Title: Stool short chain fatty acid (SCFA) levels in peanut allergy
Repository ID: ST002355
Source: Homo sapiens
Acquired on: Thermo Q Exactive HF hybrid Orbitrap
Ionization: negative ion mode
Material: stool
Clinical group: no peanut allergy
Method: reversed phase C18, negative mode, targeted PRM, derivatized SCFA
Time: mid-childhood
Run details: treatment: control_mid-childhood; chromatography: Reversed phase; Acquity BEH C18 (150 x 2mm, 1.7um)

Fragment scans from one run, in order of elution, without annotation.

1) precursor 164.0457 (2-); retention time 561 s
mz	abundance
65.013	42
65.997	58
82.040	72
83.024	51
91.029	68
95.024	40
109.040	33
120.056	33
121.039	39
121.051	49
122.034	67
122.055	30
137.035	100
164.045	70

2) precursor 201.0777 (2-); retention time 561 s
mz	abundance
65.013	39
82.040	25
91.029	28
105.045	24
106.040	35
132.055	44
133.039	30
147.055	33
156.055	21
159.068	24
160.050	35
174.065	100
174.079	21
201.076	74

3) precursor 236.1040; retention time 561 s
mz	abundance
82.040	4
83.024	6
107.036	3
137.035	65
152.046	7
182.072	3
193.099	6
209.083	4
236.104	100

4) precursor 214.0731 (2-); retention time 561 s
mz	abundance
65.013	30
106.040	31
130.040	25
132.056	21
134.034	23
144.055	28
145.051	20
146.035	23
160.051	63
171.066	22
172.048	22
173.046	26
187.062	100
214.073	60

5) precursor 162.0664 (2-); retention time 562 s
mz	abundance
65.013	51
65.997	22
67.029	22
81.045	23
82.040	26
91.029	34
109.040	17
120.056	60
121.040	45
121.051	39
132.056	23
135.055	84
135.067	17
162.066	100

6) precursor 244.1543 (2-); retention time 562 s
mz	abundance
106.040	1
107.036	2
122.024	2
137.035	31
138.041	3
150.019	1
152.045	1
153.052	11
154.069	2
178.025	2
200.142	2
201.148	4
244.154	100

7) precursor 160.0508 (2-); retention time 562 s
mz	abundance
65.013	14
65.997	9
66.009	8
91.029	21
92.024	7
106.040	20
118.040	10
119.024	17
120.032	8
120.043	8
132.055	8
133.039	52
133.051	100
160.050	36

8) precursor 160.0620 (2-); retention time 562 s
mz	abundance
65.013	14
65.997	10
66.008	6
91.029	21
106.040	20
118.040	9
119.024	16
120.032	7
120.043	9
130.040	7
132.055	9
133.040	55
133.051	100
160.063	6

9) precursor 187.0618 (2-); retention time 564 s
mz	abundance
65.013	24
65.997	17
66.009	12
91.029	17
106.040	16
118.040	17
119.024	16
121.051	39
133.040	49
142.040	12
145.051	23
146.035	16
160.050	100
187.061	60

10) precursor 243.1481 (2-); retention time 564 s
mz	abundance
82.040	3
83.024	2
106.040	4
122.023	2
132.056	3
134.035	2
137.035	29
138.040	3
153.051	12
160.051	2
200.142	5
201.078	2
216.089	4
243.148	100

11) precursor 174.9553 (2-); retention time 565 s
mz	abundance
65.013	16
91.029	11
105.044	10
106.040	13
107.024	11
118.965	21
121.040	14
132.056	14
133.040	19
133.051	12
134.035	29
146.960	100
148.050	42
174.956	11

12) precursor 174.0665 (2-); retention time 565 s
mz	abundance
65.013	49
66.009	19
82.040	25
91.029	27
105.045	25
106.040	34
132.056	50
133.039	21
133.051	24
134.059	40
146.960	100
147.055	31
147.067	60
174.064	48

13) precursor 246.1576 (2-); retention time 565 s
mz	abundance
108.040	5
122.024	7
123.027	7
137.035	88
138.038	100
139.044	11
151.022	4
153.052	36
154.056	42
154.069	7
155.072	9
179.028	4
202.151	15
203.158	21

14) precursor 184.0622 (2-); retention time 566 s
mz	abundance
65.013	17
91.029	6
106.040	7
115.029	9
116.025	5
130.040	20
142.040	6
144.043	9
157.051	100
184.063	16

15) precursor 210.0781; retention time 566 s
mz	abundance
65.013	15
91.029	24
106.040	7
123.055	5
130.040	11
142.040	13
143.047	6
144.056	8
156.056	61
169.052	7
170.059	14
183.029	6
183.067	100
210.079	47

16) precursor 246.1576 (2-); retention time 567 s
mz	abundance
107.037	4
108.040	5
122.023	6
123.027	5
137.035	88
138.039	100
139.044	8
153.052	38
154.056	42
154.069	6
155.073	12
202.152	16
203.157	22
228.153	6

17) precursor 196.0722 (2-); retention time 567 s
mz	abundance
58.029	10
65.013	27
89.013	9
91.029	9
98.024	8
106.040	20
109.040	14
116.024	7
117.669	7
123.055	22
130.039	16
142.040	72
154.041	9
169.051	100

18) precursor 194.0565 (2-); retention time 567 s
mz	abundance
68.013	73
82.040	33
83.024	21
91.029	100
97.039	15
106.040	14
109.040	24
110.035	15
121.039	50
123.055	20
124.051	22
140.024	15
151.061	11
167.035	26

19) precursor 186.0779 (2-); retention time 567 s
mz	abundance
65.013	33
91.029	12
106.040	25
117.044	17
118.040	16
120.055	26
121.051	100
132.055	32
144.055	51
145.051	26
159.030	10
159.054	13
159.067	76
186.079	52

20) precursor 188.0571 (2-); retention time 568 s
mz	abundance
65.013	57
65.997	33
82.040	42
106.040	32
118.040	44
119.024	23
122.034	26
134.034	39
145.050	32
146.071	58
147.066	26
161.046	100
161.082	33
188.059	45

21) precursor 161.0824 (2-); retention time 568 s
mz	abundance
65.013	38
65.997	15
91.029	31
92.024	12
96.055	14
106.040	17
118.040	14
119.024	16
119.060	27
120.019	17
120.056	21
121.027	20
134.035	100
161.082	34

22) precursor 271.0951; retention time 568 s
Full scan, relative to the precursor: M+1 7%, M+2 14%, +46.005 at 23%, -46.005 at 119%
mz	abundance
82.040	50
83.024	86
106.040	100
133.040	32
136.016	29
136.050	31
153.926	28
160.050	37
171.068	33
201.077	48
217.075	37
244.088	38
271.093	37

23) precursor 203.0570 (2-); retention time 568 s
mz	abundance
65.013	48
65.998	54
82.040	62
91.029	45
106.040	60
120.055	49
132.056	55
133.051	50
134.035	62
149.035	45
161.082	50
176.045	100
176.081	60
203.055	59

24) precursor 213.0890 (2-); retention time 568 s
mz	abundance
65.013	33
66.008	31
83.024	47
106.040	51
121.051	35
130.040	27
144.055	38
147.066	25
159.055	31
159.068	38
171.067	100
186.065	54
186.079	48
213.089	41

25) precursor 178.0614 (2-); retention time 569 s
mz	abundance
65.013	38
65.997	37
81.044	40
82.040	100
106.040	38
107.024	35
109.039	69
119.024	47
121.039	45
136.050	86
137.035	48
151.050	70
151.060	56
178.061	71

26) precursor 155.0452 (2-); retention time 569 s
mz	abundance
58.029	23
65.013	29
83.024	19
84.044	18
89.013	31
96.008	14
98.023	23
98.034	14
101.013	46
110.024	16
112.050	24
113.035	20
128.024	100
128.034	21

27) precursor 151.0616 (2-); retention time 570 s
mz	abundance
65.013	31
67.029	33
81.044	34
82.029	28
82.040	54
83.024	100
94.040	22
108.055	23
109.039	88
110.024	30
110.035	39
123.055	22
124.050	75
151.062	33

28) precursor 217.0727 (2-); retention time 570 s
mz	abundance
65.013	64
65.997	48
81.044	49
82.040	100
106.040	84
107.024	46
109.039	48
133.040	51
134.035	71
147.054	44
148.050	76
175.061	67
190.062	89
217.070	92

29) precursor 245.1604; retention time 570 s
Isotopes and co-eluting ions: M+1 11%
mz	abundance
122.023	3
137.035	29
138.040	4
153.052	14
154.069	2
178.025	2
201.148	2
202.154	3
245.160	100

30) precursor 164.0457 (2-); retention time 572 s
mz	abundance
65.013	30
65.997	37
81.045	40
82.040	72
83.024	46
91.029	62
95.024	41
109.040	28
120.056	35
121.039	37
121.050	52
122.034	59
137.035	100
164.045	81

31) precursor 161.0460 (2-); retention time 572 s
mz	abundance
65.013	40
65.997	19
91.029	30
96.056	15
106.039	20
107.024	15
118.040	15
119.024	18
119.061	19
120.019	20
120.055	19
121.027	17
134.035	100
161.046	37

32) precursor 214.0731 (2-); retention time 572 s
mz	abundance
65.013	34
106.040	48
130.040	21
132.056	22
144.056	27
145.051	21
146.034	23
157.051	22
160.050	65
171.067	19
172.063	20
173.046	21
187.062	100
214.073	66

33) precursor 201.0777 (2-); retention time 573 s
mz	abundance
65.013	48
66.009	19
82.040	30
91.029	26
106.040	29
132.055	43
133.040	32
147.055	33
156.055	19
159.067	23
160.050	35
174.065	100
174.079	21
201.076	83

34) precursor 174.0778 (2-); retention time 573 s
mz	abundance
65.013	42
66.009	15
82.040	24
91.029	19
105.044	22
106.040	31
118.965	18
132.056	47
133.040	26
133.051	26
134.058	34
146.960	100
147.055	28
147.067	65

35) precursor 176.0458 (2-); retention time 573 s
mz	abundance
65.013	76
65.997	39
68.013	36
81.044	49
82.040	47
91.029	37
105.045	46
106.040	57
107.024	39
134.035	100
134.071	56
149.034	59
149.044	74
176.044	47

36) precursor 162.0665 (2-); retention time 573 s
mz	abundance
65.013	53
65.997	30
67.029	27
81.045	23
82.040	31
91.029	37
120.056	70
121.040	54
121.051	43
132.055	27
135.019	17
135.056	86
135.066	16
162.066	100

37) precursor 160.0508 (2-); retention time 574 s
mz	abundance
65.013	13
65.997	10
66.009	7
91.029	24
92.024	8
106.040	16
118.040	11
119.024	14
120.031	7
120.043	8
132.055	8
133.039	56
133.051	100
160.050	35

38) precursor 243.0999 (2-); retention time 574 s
mz	abundance
65.013	67
82.040	100
83.024	69
106.039	84
132.055	81
133.039	68
133.051	45
159.067	49
160.050	63
173.082	47
175.061	51
189.077	48
216.090	65
243.097	100

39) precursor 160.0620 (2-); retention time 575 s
mz	abundance
65.013	14
65.997	9
66.008	8
91.029	24
92.024	7
106.040	20
118.039	11
119.024	18
120.031	7
120.043	10
130.040	7
132.056	7
133.039	56
133.051	100

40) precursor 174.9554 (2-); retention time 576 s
mz	abundance
65.013	14
91.029	9
105.045	9
106.040	14
107.024	8
118.965	18
121.039	11
132.055	8
133.040	12
133.051	8
134.035	23
146.960	100
148.050	42
174.955	9

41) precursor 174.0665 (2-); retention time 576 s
mz	abundance
65.013	41
82.040	28
105.045	22
106.040	32
118.965	19
132.056	56
133.039	22
133.051	22
134.059	34
146.960	100
147.028	18
147.055	34
147.066	70
174.064	39

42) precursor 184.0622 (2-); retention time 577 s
mz	abundance
65.013	19
91.029	5
106.040	8
115.029	9
116.024	6
130.040	21
142.040	8
143.035	7
144.043	9
157.051	100
184.064	15

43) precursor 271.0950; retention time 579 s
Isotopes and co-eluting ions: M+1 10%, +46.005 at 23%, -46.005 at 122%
mz	abundance
65.013	34
65.997	33
82.040	64
83.023	84
94.076	27
106.040	100
107.024	36
131.060	26
132.055	27
133.051	30
134.034	32
162.066	27
201.077	37
271.095	45

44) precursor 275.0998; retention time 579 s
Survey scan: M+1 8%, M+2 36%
mz	abundance
83.024	8
106.040	18
137.035	7
152.045	6
239.123	100

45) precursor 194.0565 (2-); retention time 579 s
mz	abundance
68.013	70
81.044	14
82.040	30
83.024	27
91.029	100
106.040	14
109.039	24
110.035	14
121.039	43
123.055	16
124.050	19
125.034	17
152.045	14
167.033	27

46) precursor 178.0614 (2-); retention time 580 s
mz	abundance
65.013	38
65.997	47
67.029	36
81.044	39
82.040	100
107.024	38
109.039	62
119.024	41
121.039	40
136.051	40
137.034	39
151.050	80
151.062	55
178.060	67

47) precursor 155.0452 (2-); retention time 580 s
mz	abundance
52.899	12
58.029	13
65.013	17
67.029	14
82.040	12
83.024	17
84.044	25
89.013	22
98.023	18
101.013	40
110.024	15
112.050	14
113.034	18
128.024	100

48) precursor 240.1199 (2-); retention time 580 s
mz	abundance
71.068	6
108.040	6
122.024	9
123.027	5
137.035	83
138.038	100
151.022	5
151.050	5
152.045	43
153.049	53
193.125	5
196.117	6
197.120	46
222.115	9

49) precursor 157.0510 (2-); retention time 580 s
mz	abundance
65.013	25
89.013	15
91.029	17
115.029	40
116.024	11
130.040	100
157.051	75

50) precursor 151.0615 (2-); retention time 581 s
mz	abundance
65.013	24
67.029	31
81.045	24
82.029	21
82.040	49
83.024	100
94.040	24
108.055	31
109.040	89
110.024	29
110.035	24
124.050	63
133.039	19
151.062	31

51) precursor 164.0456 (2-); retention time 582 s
mz	abundance
65.013	42
65.997	50
81.045	38
82.040	81
83.024	52
91.029	58
95.024	47
109.040	35
121.039	41
121.051	59
122.035	60
122.055	38
137.035	100
164.045	90

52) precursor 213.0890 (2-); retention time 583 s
mz	abundance
65.013	44
66.009	36
83.024	53
106.040	57
130.040	33
144.056	49
147.066	31
159.054	33
159.068	50
171.067	100
172.050	29
186.065	61
186.079	53
213.089	41

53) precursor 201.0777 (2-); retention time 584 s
mz	abundance
65.013	49
65.997	23
66.009	28
82.040	33
91.029	30
106.040	38
132.055	51
133.039	47
147.055	34
159.067	28
160.051	43
174.064	100
174.079	28
201.076	100

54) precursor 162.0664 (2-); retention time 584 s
mz	abundance
65.013	46
65.997	21
67.029	21
68.013	14
81.045	19
82.040	19
91.029	32
120.055	52
121.039	47
121.050	35
132.055	20
135.055	72
135.066	14
162.065	100

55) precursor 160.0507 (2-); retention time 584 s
mz	abundance
65.013	14
65.997	10
66.008	11
91.029	23
106.040	17
118.040	11
119.024	16
120.032	7
120.043	7
130.040	6
132.056	8
133.039	53
133.051	100
160.050	35

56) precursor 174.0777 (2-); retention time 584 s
mz	abundance
65.013	52
82.040	33
91.029	33
105.045	29
106.040	44
132.055	74
133.040	26
133.051	33
134.058	48
146.960	100
147.030	22
147.055	33
147.067	93
174.079	21

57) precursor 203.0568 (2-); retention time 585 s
mz	abundance
65.013	55
65.997	62
81.045	52
106.040	62
120.056	61
132.055	63
133.039	68
133.051	73
134.034	60
148.051	56
162.066	56
176.045	100
176.080	80
203.056	62

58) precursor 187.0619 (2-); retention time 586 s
mz	abundance
65.013	26
65.997	14
91.029	17
106.040	15
118.040	13
119.024	14
121.051	34
130.040	12
132.055	13
133.039	42
145.051	18
147.042	13
160.050	100
187.061	51

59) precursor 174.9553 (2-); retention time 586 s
mz	abundance
65.013	14
91.029	11
105.045	10
106.040	15
107.024	10
118.965	22
121.040	12
132.056	9
133.039	17
133.051	10
134.035	26
146.960	100
148.050	43
174.955	10

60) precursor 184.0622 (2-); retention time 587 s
mz	abundance
65.013	16
89.013	4
91.029	6
106.040	9
115.029	10
116.024	5
130.040	21
142.040	7
143.035	4
144.043	9
157.051	100
184.063	20

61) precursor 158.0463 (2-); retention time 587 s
mz	abundance
65.013	28
65.997	13
66.008	12
89.013	18
91.029	13
92.024	10
106.040	39
116.024	15
130.040	13
131.024	17
131.035	100
131.044	16
131.061	10
158.047	35

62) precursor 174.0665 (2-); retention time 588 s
mz	abundance
65.013	46
82.040	26
91.029	26
105.045	25
106.040	36
118.965	21
132.055	58
133.039	29
133.051	29
134.059	40
146.960	100
147.055	34
147.067	74
174.064	45

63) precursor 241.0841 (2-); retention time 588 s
mz	abundance
65.013	43
82.040	34
91.029	23
92.024	25
106.040	65
130.040	33
132.056	25
157.051	23
160.051	25
171.066	44
173.046	24
187.062	46
214.074	100
241.084	40

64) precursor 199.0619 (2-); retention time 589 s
mz	abundance
65.013	59
66.009	36
91.029	33
106.040	76
121.051	28
130.040	57
131.035	32
145.039	41
145.051	33
157.050	56
158.035	26
172.048	100
172.064	76
199.060	86

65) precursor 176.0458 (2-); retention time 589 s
mz	abundance
65.013	67
65.997	48
68.013	33
81.045	40
82.040	47
105.045	40
106.040	49
107.024	34
121.040	34
134.035	100
134.071	50
149.034	63
149.046	51
176.044	56

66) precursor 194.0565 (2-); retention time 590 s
mz	abundance
68.013	67
82.040	25
83.024	27
91.029	100
106.040	19
109.040	19
110.035	15
121.040	49
123.055	16
124.050	27
135.056	12
137.035	12
140.024	15
167.034	35

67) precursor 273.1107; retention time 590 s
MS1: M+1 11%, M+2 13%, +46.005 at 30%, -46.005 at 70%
mz	abundance
65.013	30
65.997	49
82.040	89
83.024	100
106.040	42
120.056	33
148.050	38
160.051	30
171.066	32
173.081	30
199.059	29
246.100	46
273.111	50

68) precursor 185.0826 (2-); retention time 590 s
mz	abundance
65.013	43
65.997	16
91.029	34
115.029	19
116.024	28
130.040	16
131.035	22
131.060	18
144.055	23
157.050	19
158.034	82
158.047	28
158.070	55
185.083	100

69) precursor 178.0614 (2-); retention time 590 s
mz	abundance
65.013	38
65.997	43
67.029	31
81.044	39
82.040	100
106.040	33
109.040	61
121.040	50
135.055	33
136.050	62
137.035	39
151.050	83
151.062	40
178.060	69

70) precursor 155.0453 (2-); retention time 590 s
mz	abundance
52.900	19
58.029	23
65.013	24
82.040	19
83.024	29
84.044	22
89.013	49
98.023	29
101.013	57
110.023	20
112.050	33
113.034	20
128.025	100
128.034	22

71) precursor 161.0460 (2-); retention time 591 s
mz	abundance
65.013	34
65.997	19
91.029	27
96.055	15
106.040	17
107.024	13
118.040	13
119.024	16
119.060	24
120.019	16
120.055	19
121.027	16
134.035	100
161.045	40

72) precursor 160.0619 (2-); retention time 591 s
mz	abundance
65.013	12
65.997	9
66.008	9
81.044	7
91.029	24
106.040	18
118.040	11
119.024	16
120.032	7
120.043	8
132.056	7
133.039	48
133.050	100
160.063	6

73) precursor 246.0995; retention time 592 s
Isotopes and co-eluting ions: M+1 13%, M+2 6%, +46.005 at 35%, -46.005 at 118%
mz	abundance
65.013	52
65.997	49
81.044	41
82.040	80
83.024	96
106.040	69
121.040	43
134.035	49
136.051	47
148.050	71
162.066	39
189.077	43
219.088	100
246.101	83

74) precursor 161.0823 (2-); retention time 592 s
mz	abundance
65.013	37
65.997	19
91.029	34
96.056	18
106.040	21
107.024	17
118.040	18
119.060	26
120.019	17
120.055	21
121.027	21
134.035	100
134.052	15
161.083	34

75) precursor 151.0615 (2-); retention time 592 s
mz	abundance
65.013	28
67.029	32
68.013	23
81.045	33
82.040	67
83.024	100
94.040	22
108.055	24
109.039	100
110.024	29
110.035	32
123.055	23
124.050	71
151.062	45

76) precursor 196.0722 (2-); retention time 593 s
mz	abundance
65.013	22
83.024	7
89.013	7
97.040	10
106.040	14
109.039	16
116.024	8
123.055	16
129.032	7
130.040	14
142.040	68
154.040	10
155.035	9
169.051	100

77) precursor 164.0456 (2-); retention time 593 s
mz	abundance
65.013	37
65.997	54
68.013	28
81.045	37
82.040	77
83.024	52
91.029	59
95.024	42
119.024	29
121.051	49
122.035	77
122.055	32
137.035	100
164.045	66

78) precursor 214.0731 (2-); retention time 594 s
mz	abundance
65.013	29
82.040	19
106.040	51
130.040	23
132.056	19
144.055	26
145.051	21
146.035	24
157.051	19
160.050	62
171.067	21
172.064	20
187.062	100
214.073	54

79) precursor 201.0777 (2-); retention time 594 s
mz	abundance
65.013	41
82.040	28
91.029	26
105.045	23
106.040	27
132.056	46
133.040	32
133.051	21
147.055	24
159.066	25
160.050	36
174.064	100
174.079	31
201.076	81

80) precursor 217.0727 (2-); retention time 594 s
mz	abundance
65.013	54
65.997	43
82.040	100
106.039	55
109.039	55
121.039	45
121.050	49
134.035	52
147.055	46
147.066	47
148.050	71
175.062	54
190.058	94
217.073	59

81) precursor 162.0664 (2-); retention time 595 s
mz	abundance
65.013	53
65.997	23
67.029	25
81.045	25
82.040	18
91.029	31
109.040	15
120.055	55
121.040	49
121.051	42
132.056	21
135.055	74
135.067	19
162.066	100

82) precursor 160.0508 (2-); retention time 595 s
mz	abundance
65.013	17
65.997	11
66.009	7
91.029	24
92.024	6
106.040	17
118.040	11
119.024	16
120.032	7
120.043	10
132.055	8
133.039	54
133.050	100
160.050	33

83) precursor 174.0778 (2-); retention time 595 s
mz	abundance
65.013	55
82.040	35
91.029	28
105.045	33
106.040	43
118.965	22
132.055	63
133.040	29
133.051	33
134.058	42
146.960	100
147.055	43
147.067	89
174.079	22

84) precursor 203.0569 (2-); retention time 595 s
mz	abundance
65.013	81
65.997	80
82.040	66
106.040	71
120.055	69
121.039	61
132.056	83
133.040	69
133.051	62
134.035	68
161.083	71
176.043	100
176.080	86
203.057	88

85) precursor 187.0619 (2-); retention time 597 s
mz	abundance
65.013	29
65.997	18
66.008	13
91.029	17
106.040	17
118.040	18
119.024	14
121.051	42
132.055	12
133.039	44
145.051	20
146.035	16
160.050	100
187.062	59

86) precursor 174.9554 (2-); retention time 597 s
mz	abundance
65.013	18
91.029	11
105.045	12
106.040	15
107.024	10
118.965	21
121.040	14
132.056	15
133.040	21
133.051	12
134.035	36
146.960	100
148.051	56
157.051	9

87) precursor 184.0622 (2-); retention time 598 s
mz	abundance
65.013	17
91.029	6
106.040	10
115.029	11
116.024	5
130.040	21
142.040	6
143.035	7
144.043	10
157.051	100
184.063	13

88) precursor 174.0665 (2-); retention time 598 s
mz	abundance
65.013	48
82.040	28
91.029	26
105.045	23
106.040	30
118.965	21
132.055	57
133.040	32
133.051	28
134.058	41
146.960	100
147.055	31
147.067	76
174.064	47

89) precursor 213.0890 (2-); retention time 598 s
mz	abundance
65.013	38
66.009	38
83.024	44
106.040	47
120.055	28
121.050	29
130.040	31
144.055	35
147.066	26
159.067	30
171.067	100
186.065	47
186.078	54
213.089	40

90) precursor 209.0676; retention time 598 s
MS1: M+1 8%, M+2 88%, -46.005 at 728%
mz	abundance
65.013	42
82.040	83
83.024	77
97.040	44
106.040	49
109.039	100
124.050	47
125.034	49
126.018	57
136.050	53
139.049	40
155.035	47
182.046	92
182.073	45

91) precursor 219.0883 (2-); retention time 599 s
mz	abundance
65.013	42
65.997	43
82.040	100
83.024	53
106.040	42
109.039	52
121.039	51
136.050	37
148.050	43
150.066	44
160.050	39
174.067	37
192.076	81
219.088	53
